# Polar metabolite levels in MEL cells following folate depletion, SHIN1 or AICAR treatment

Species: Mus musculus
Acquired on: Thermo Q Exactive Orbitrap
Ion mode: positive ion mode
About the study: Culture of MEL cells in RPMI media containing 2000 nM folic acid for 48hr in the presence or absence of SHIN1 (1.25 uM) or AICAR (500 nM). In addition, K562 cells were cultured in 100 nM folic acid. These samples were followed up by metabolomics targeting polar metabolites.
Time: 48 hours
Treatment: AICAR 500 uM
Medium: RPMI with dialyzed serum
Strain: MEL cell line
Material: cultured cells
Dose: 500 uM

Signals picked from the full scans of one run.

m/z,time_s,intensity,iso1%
477.064,799,8.4e5,15
659.903,803,7.9e5,-
857.571,803,2.6e5,-
715.061,804,6.3e5,-
358.201,804,2.5e5,8
154.124,806,5.3e5,-
216.632,806,4.7e5,25
128.071,806,4.0e5,-
90.095,807,5.9e5,-
84.081,807,5.3e5,-
135.088,807,3.5e5,-
659.825,809,9.5e5,-
779.793,809,5.1e5,-
780.065,809,2.6e5,-
857.271,809,2.5e5,-
714.560,810,1.4e6,83
714.477,810,9.4e5,102
612.767,810,5.3e5,-
612.910,810,3.0e5,-
659.672,812,6.5e5,-
714.810,813,1.5e6,-
660.057,813,4.2e5,-
779.519,815,7.7e5,-
612.695,815,4.3e5,-
857.471,816,3.2e5,-
659.749,819,8.7e5,-
779.428,819,6.6e5,-
659.980,821,5.5e5,-
659.517,821,2.6e5,-
779.975,821,2.5e5,-
175.110,822,8.9e5,-
144.982,822,3.4e5,-
175.109,822,3.0e5,-
714.727,825,1.7e6,-
714.392,825,5.3e5,-
779.337,825,4.8e5,-
659.594,825,4.7e5,-
779.701,827,8.3e5,-
779.611,827,6.8e5,-
175.181,827,3.4e5,-
714.644,828,1.8e6,-
175.127,828,9.0e5,-
218.187,828,7.0e5,-
779.884,828,4.6e5,-
857.371,828,4.5e5,-
612.624,828,4.0e5,-
612.766,828,3.5e5,-
144.126,828,3.3e5,-
660.133,828,3.3e5,-
571.916,828,2.6e5,-
175.111,830,1.2e6,-
116.071,830,8.0e5,-
203.223,831,3.6e5,-
197.101,834,1.5e6,9
158.093,834,1.5e6,-
386.207,834,1.2e6,-
116.071,834,8.4e5,-
184.130,834,3.9e5,-
238.115,834,2.7e5,-
245.113,834,2.5e5,-
184.124,835,1.4e6,-
70.065,835,8.0e5,-
349.231,835,7.3e5,13
219.083,835,6.0e5,-
174.088,835,5.3e5,-
371.213,835,4.8e5,17
219.109,835,3.7e5,-
173.104,835,3.6e5,-
157.109,835,2.5e5,-
359.239,835,2.4e5,3
175.113,837,1.4e6,-
112.087,837,1.3e6,-
138.106,837,1.2e6,-
129.114,837,6.8e5,-
145.109,837,6.5e5,-
136.103,837,6.4e5,-
659.826,837,5.4e5,-
175.057,837,3.7e5,-
659.595,837,3.3e5,-
659.903,838,3.1e5,-
175.127,840,1.1e6,-
207.109,840,2.6e5,-
245.234,841,3.1e5,-
146.093,841,2.7e5,-
779.337,841,2.5e5,-
175.130,844,3.6e5,-
175.112,846,6.6e5,-
188.176,850,3.6e5,-
659.748,852,2.8e5,-
252.163,876,5.6e5,25
156.077,878,3.7e5,-
181.061,881,3.0e5,-
159.169,889,3.9e5,-
144.126,890,2.9e5,-
120.066,925,3.9e5,-
147.077,926,3.5e5,-
119.082,935,6.7e5,-
89.107,952,1.5e6,-
72.081,958,1.2e6,6
128.107,982,6.3e5,-
176.103,991,5.0e5,-
143.040,991,4.0e5,-
163.072,992,9.8e5,-
152.048,992,9.6e5,-
75.055,1019,1.1e6,-
135.077,1025,5.3e5,-
105.066,1042,6.6e5,-
165.087,1052,1.2e6,6
234.077,1058,2.1e6,-
140.972,1058,4.6e5,-
186.944,1058,3.1e5,-
166.975,1058,2.5e5,-
128.948,1061,1.1e6,-
128.947,1062,3.8e5,-
484.896,1062,2.7e5,-
144.928,1065,2.0e6,-
128.948,1065,1.6e6,-
128.992,1065,5.0e5,-
180.964,1065,3.6e5,-
226.937,1065,2.9e5,-
212.033,1067,8.3e5,-
813.776,1067,2.5e5,-
717.833,1068,3.4e5,-
594.803,1068,3.3e5,-
554.815,1068,2.9e5,-
292.908,1068,2.7e5,-
822.794,1069,1.7e6,10
906.777,1069,1.2e6,-
612.838,1069,8.7e5,-
274.936,1069,7.3e5,-
769.812,1069,6.3e5,-
833.786,1069,5.1e5,-
791.794,1069,4.8e5,-
875.776,1069,4.7e5,-
274.895,1069,4.5e5,-
382.879,1069,4.1e5,-
895.785,1069,4.0e5,-
990.759,1069,3.8e5,-
758.821,1069,3.7e5,-
950.740,1069,3.5e5,-
517.865,1069,3.3e5,-
128.967,1069,3.2e5,-
687.802,1069,3.2e5,-
771.784,1069,3.0e5,-
848.720,1069,3.0e5,-
855.766,1069,2.5e5,-
815.748,1069,2.4e5,-
235.921,1071,2.1e6,-
447.850,1071,1.0e6,-
698.766,1071,1.0e6,-
694.848,1071,1.0e6,-
696.821,1071,9.1e5,-
685.829,1071,8.9e5,-
435.855,1071,8.9e5,-
727.821,1071,8.8e5,-
844.776,1071,8.5e5,-
541.820,1071,8.5e5,16
381.878,1071,8.4e5,-
539.848,1071,7.7e5,-
674.838,1071,6.9e5,-
528.857,1071,6.9e5,-
319.904,1071,6.3e5,-
128.914,1071,6.2e5,-
634.820,1071,6.2e5,-
707.812,1071,6.2e5,-
864.785,1071,5.7e5,-
605.793,1071,5.6e5,-
488.841,1071,3.8e5,-
886.766,1071,3.2e5,-
633.850,1071,3.0e5,-
593.832,1071,2.9e5,-
340.860,1071,2.6e5,-
699.797,1071,2.5e5,-
615.814,1071,2.4e5,-
236.922,1072,1.2e6,-
519.840,1072,6.0e5,-
559.856,1072,6.0e5,-
455.865,1072,4.7e5,-
170.950,1072,4.0e5,-
404.887,1072,3.7e5,-
729.793,1072,3.6e5,-
531.833,1072,3.2e5,-
625.788,1072,2.5e5,-
477.847,1072,2.9e5,-
420.867,1074,1.9e6,5
212.936,1074,1.7e6,-
720.776,1074,1.6e6,-
804.759,1074,1.2e6,-
764.739,1074,1.2e6,-
398.885,1074,9.1e5,-
393.864,1074,8.0e5,-
643.839,1074,7.5e5,-
499.828,1074,7.5e5,-
665.821,1074,6.9e5,-
550.839,1074,6.8e5,-
780.803,1074,6.7e5,-
811.804,1074,6.3e5,-
968.777,1074,5.3e5,-
448.851,1074,4.7e5,-
590.857,1074,4.3e5,-
656.803,1074,3.7e5,-
917.767,1074,3.5e5,-
735.807,1074,3.2e5,-
932.703,1074,3.0e5,-
740.785,1074,2.9e5,-
948.766,1074,2.8e5,-
937.777,1074,2.5e5,-
286.928,1074,2.5e5,-
888.740,1074,2.4e5,-
413.873,1074,3.8e5,-
738.812,1075,2.0e6,12
800.813,1075,1.6e6,-
782.776,1075,1.4e6,13
581.839,1075,9.9e5,-
884.795,1075,9.9e5,-
601.848,1075,9.7e5,-
742.758,1075,8.2e5,-
826.740,1075,7.8e5,-
853.795,1075,6.7e5,-
466.857,1075,6.5e5,-
749.802,1075,6.5e5,-
497.856,1075,6.2e5,-
561.829,1075,6.2e5,-
413.860,1075,5.2e5,-
778.830,1075,5.0e5,-
603.820,1075,5.0e5,-
802.784,1075,4.8e5,-
645.811,1075,4.6e5,-
583.811,1075,4.5e5,-
667.793,1075,4.1e5,-
954.686,1075,3.8e5,-
442.901,1075,3.2e5,-
360.878,1075,3.2e5,-
910.721,1075,3.2e5,-
426.869,1075,3.1e5,-
870.703,1075,2.9e5,-
444.874,1075,2.8e5,-
102.974,1075,2.5e5,-
760.794,1076,1.1e6,-
928.759,1076,7.0e5,-
623.829,1076,6.9e5,-
718.802,1076,5.5e5,-
466.842,1076,4.1e5,-
320.904,1076,3.7e5,-
842.802,1076,3.1e5,-
693.816,1076,2.4e5,-
487.843,1077,4.7e5,-
354.895,1078,1.5e6,-
610.866,1078,9.5e5,-
234.906,1078,5.8e5,-
425.868,1078,5.6e5,-
169.950,1078,4.5e5,-
274.898,1078,4.1e5,-
662.817,1078,3.3e5,-
704.807,1078,2.8e5,-
358.918,1079,1.1e6,-
736.749,1079,4.5e5,-
798.751,1079,3.9e5,-
777.798,1079,3.6e5,-
527.825,1079,3.2e5,-
838.767,1079,3.1e5,-
589.825,1079,3.1e5,-
620.825,1079,3.1e5,-
819.791,1079,3.0e5,-
527.887,1079,2.9e5,-
609.834,1079,2.9e5,-
788.789,1079,2.8e5,-
726.790,1079,2.6e5,-
516.834,1079,2.6e5,-
682.825,1079,2.5e5,-
91.717,1079,2.5e5,-
128.959,1081,2.1e6,-
670.804,1081,9.1e5,-
608.777,1081,8.4e5,-
630.785,1081,8.4e5,-
652.767,1081,8.0e5,-
128.960,1081,7.1e5,-
816.786,1081,4.1e5,-
443.842,1081,3.3e5,-
651.826,1081,3.3e5,-
673.807,1081,2.8e5,-
549.869,1081,2.7e5,45
567.844,1081,2.6e5,-
714.739,1081,2.6e5,-
78.956,1082,2.3e6,-
674.748,1082,6.8e5,-
128.993,1082,6.3e5,-
714.768,1082,6.2e5,-
600.816,1082,2.8e5,-
648.822,1084,7.8e5,-
436.841,1084,5.6e5,-
780.713,1084,3.0e5,-
502.813,1085,1.9e6,7
568.785,1085,1.8e6,9
94.930,1085,1.1e6,-
146.932,1085,3.1e5,-
820.732,1085,2.8e5,-
474.843,1085,2.5e5,-
440.839,1086,2.1e6,4
524.821,1086,1.4e6,5
480.857,1086,1.4e6,7
542.858,1086,1.2e6,-
586.822,1086,1.0e6,-
608.803,1086,9.6e5,-
564.840,1086,9.0e5,-
546.804,1086,8.7e5,-
330.877,1086,7.8e5,-
692.785,1086,7.1e5,-
144.921,1086,5.3e5,-
754.785,1086,4.8e5,-
374.867,1086,4.7e5,-
732.804,1086,4.6e5,-
690.722,1086,3.9e5,-
312.892,1088,1.7e6,-
224.913,1088,1.6e6,-
502.839,1088,1.2e6,-
292.882,1088,1.1e6,-
396.874,1088,1.0e6,8
584.759,1088,9.5e5,-
228.910,1088,6.9e5,-
646.759,1088,5.6e5,-
686.778,1088,4.9e5,-
624.750,1088,4.8e5,-
708.759,1088,4.2e5,-
668.742,1088,4.1e5,-
730.742,1088,3.5e5,-
346.851,1088,2.8e5,-
626.839,1088,2.6e5,-
748.777,1088,2.6e5,-
854.740,1088,2.6e5,-
268.902,1088,1.5e6,-
540.796,1088,6.1e5,-
398.846,1088,3.4e5,-
478.795,1089,2.1e6,5
434.831,1089,1.4e6,3
456.813,1089,1.2e6,5
518.787,1089,1.0e6,-
496.831,1089,9.4e5,-
518.813,1089,9.1e5,7
186.918,1089,7.8e5,-
558.832,1089,7.6e5,-
624.776,1089,6.1e5,-
580.814,1089,6.0e5,-
600.733,1089,5.5e5,-
602.796,1089,5.5e5,-
562.777,1089,5.4e5,-
664.796,1089,4.8e5,-
291.888,1089,3.9e5,-
640.751,1089,3.5e5,-
770.759,1089,2.7e5,-
684.715,1089,2.5e5,-
702.751,1091,3.3e5,-
662.733,1091,3.2e5,-
328.866,1092,1.3e6,-
412.848,1092,7.2e5,3
534.787,1092,5.4e5,-
534.761,1092,5.0e5,-
556.769,1092,4.8e5,-
680.768,1092,3.8e5,-
618.769,1092,3.7e5,-
578.751,1092,3.6e5,-
724.733,1092,3.0e5,-
594.726,1092,2.6e5,-
656.725,1092,2.4e5,-
428.797,1092,1.8e6,4
494.769,1092,1.3e6,6
472.787,1092,7.9e5,-
324.830,1094,1.1e6,-
450.805,1094,9.6e5,10
512.805,1094,6.6e5,10
284.876,1094,6.2e5,-
574.806,1094,5.8e5,-
240.886,1094,4.9e5,-
612.761,1094,4.5e5,-
596.788,1094,4.4e5,-
550.735,1094,3.8e5,-
160.908,1094,3.6e5,-
616.707,1094,3.5e5,-
446.769,1094,3.3e5,-
696.743,1094,2.9e5,-
160.895,1094,2.8e5,-
634.743,1094,2.7e5,-
632.681,1094,2.5e5,-
718.725,1094,2.5e5,-
366.822,1095,1.8e6,5
510.743,1095,9.7e5,5
488.761,1095,7.0e5,8
572.743,1095,2.9e5,-
734.700,1095,2.5e5,-
404.778,1096,1.7e6,5
444.771,1096,1.0e6,4
428.822,1096,6.9e5,3
590.780,1096,5.9e5,-
526.717,1096,5.7e5,7
80.954,1096,5.7e5,-
244.884,1096,5.4e5,-
550.761,1096,3.9e5,-
712.717,1096,2.6e5,-
344.840,1097,1.0e6,-
466.779,1097,7.6e5,5
